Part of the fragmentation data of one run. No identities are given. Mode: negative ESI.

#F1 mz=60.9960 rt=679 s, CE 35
       m/z     height
=====================
   60.9919       1000

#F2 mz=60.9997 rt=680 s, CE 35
       m/z     height
=====================
   60.9919       1000

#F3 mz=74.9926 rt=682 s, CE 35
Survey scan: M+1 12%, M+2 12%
       m/z     height
=====================
   74.9926       1000
   59.9661         41
   56.1479         14
   70.4440         12
   58.0002         12
   51.0911         12
   55.0542         11
   58.5452         11

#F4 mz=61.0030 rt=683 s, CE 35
       m/z     height
=====================
   60.9919       1000

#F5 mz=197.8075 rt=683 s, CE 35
       m/z     height
=====================
  185.9726       1000
  171.0658        923
   65.0768        921
   82.9620        816

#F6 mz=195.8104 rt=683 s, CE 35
       m/z     height
=====================
   51.0785       1000
  150.9401        946
   87.7256        909
  152.9881        839
   76.6475        795
   68.4744        768

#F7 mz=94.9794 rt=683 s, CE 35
       m/z     height
=====================
   76.9688       1000
   94.9794        472

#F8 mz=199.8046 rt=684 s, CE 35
       m/z     height
=====================
   54.6295       1000
   58.1521        912
  138.2285        823
   60.9692        800
  142.3530        776
  114.1956        769
  118.4795        769
  135.8454        761
  118.5824        749

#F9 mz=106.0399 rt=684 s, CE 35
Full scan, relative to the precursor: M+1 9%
       m/z     height
=====================
  106.0400       1000
   65.0133        170
   64.0180        155
   59.9953         36

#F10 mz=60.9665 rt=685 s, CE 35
       m/z     height
=====================
   60.9919       1000

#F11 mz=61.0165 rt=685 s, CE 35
       m/z     height
=====================
   60.9919       1000

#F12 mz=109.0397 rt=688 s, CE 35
       m/z     height
=====================
   67.0289       1000
  109.0396        411
   82.0286        250
   58.0286        139
   68.0129         91

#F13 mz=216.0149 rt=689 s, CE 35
       m/z     height
=====================
   96.0956       1000
   87.8988        807
   72.0095        802
   63.0605        769
  100.9202        763

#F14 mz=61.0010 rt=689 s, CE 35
       m/z     height
=====================
   60.9918       1000

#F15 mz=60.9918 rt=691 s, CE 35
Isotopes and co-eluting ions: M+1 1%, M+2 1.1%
       m/z     height
=====================
   60.9919       1000

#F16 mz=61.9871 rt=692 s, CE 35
       m/z     height
=====================
   61.9871       1000
   61.9950        166

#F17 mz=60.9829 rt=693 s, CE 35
       m/z     height
=====================
   60.9919       1000

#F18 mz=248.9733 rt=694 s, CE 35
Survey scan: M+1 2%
       m/z     height
=====================
  248.9732       1000

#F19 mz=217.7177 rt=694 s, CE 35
       m/z     height
=====================
  101.9151       1000
  192.8558        981
  141.1867        978
   87.0275        937

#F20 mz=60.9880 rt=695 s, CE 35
       m/z     height
=====================
   60.9919       1000

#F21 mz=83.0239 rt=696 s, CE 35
       m/z     height
=====================
   83.0239       1000
   60.8885         19

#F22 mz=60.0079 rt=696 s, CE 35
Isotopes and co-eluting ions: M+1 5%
       m/z     height
=====================
   60.0079       1000
   59.9841        326

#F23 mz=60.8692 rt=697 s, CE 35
       m/z     height
=====================
   60.9919       1000

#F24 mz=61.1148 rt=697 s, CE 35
       m/z     height
=====================
   60.9919       1000

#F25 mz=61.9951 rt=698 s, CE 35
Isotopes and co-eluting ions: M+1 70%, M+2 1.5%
       m/z     height
=====================
   61.9871       1000
   61.9951        170

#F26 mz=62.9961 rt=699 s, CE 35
       m/z     height
=====================
   62.9961       1000

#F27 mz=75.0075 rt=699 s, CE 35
       m/z     height
=====================
   59.9660       1000
   62.6755        295
   63.0150        279
   54.8628        279
   52.5305        257
   63.9229        247

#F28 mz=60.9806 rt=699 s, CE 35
       m/z     height
=====================
   60.9919       1000

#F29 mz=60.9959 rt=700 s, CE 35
       m/z     height
=====================
   60.9919       1000

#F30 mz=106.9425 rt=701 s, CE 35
       m/z     height
=====================
   65.0133       1000
  103.9191        233
  106.9426         49
   66.0085         31
   89.1248         27

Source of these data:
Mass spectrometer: Thermo Scientific Q Exactive
Preparation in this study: Filtered particulate matter extracted by modified Bligh-Dyer (methanol/water and dichloromethane); HILIC separation, Q Exactive HF Orbitrap, negative mode; internal standards added before or after extraction.
Run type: pooled QC
This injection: ms instrument: QE HF Orbitrap; lc column type: HILIC; dilution factor: 1
Data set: Glycine betaine uptake and metabolism in marine microbial communities
Repository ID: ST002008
